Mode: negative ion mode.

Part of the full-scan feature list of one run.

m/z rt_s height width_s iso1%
1001.248 975 1.3e1 9 -
228.844 975 9.1e0 14 -
168.985 975 8.1e0 14 -
927.210 976 1.7e1 6 -
278.979 977 3.8e1 18 -
260.811 977 1.4e1 10 -
130.986 977 1.1e1 15 -
197.849 977 1.0e1 22 -
218.818 978 3.2e1 8 -
637.132 978 2.0e1 13 -
169.984 978 1.5e1 7 -
230.981 978 9.1e0 8 -
425.354 979 1.8e1 7 -
380.707 979 1.1e1 8 -
311.153 979 7.1e0 7 -
122.964 980 2.3e1 9 -
116.181 980 1.9e1 49 -
180.938 980 8.1e0 6 -
383.698 981 3.7e1 17 -
182.983 981 2.9e1 30 -
258.973 981 1.7e1 10 -
169.870 981 1.6e1 15 -
102.932 981 1.4e1 11 -
353.188 981 1.0e1 10 -
118.926 983 2.8e1 12 -
219.977 983 2.1e1 7 -
148.894 983 4.8e0 7 -
805.591 984 3.2e1 9 56
681.509 984 1.4e1 5 -
399.693 984 9.1e0 10 -
234.867 984 8.1e0 14 -
374.705 984 6.1e0 13 -
156.887 985 1.5e1 6 -
299.770 985 1.3e1 9 -
167.871 985 1.2e1 8 -
144.880 986 2.5e1 28 -
202.853 986 1.4e1 16 -
641.399 986 1.0e1 9 -
830.918 986 7.1e0 13 -
484.665 986 6.1e0 8 -
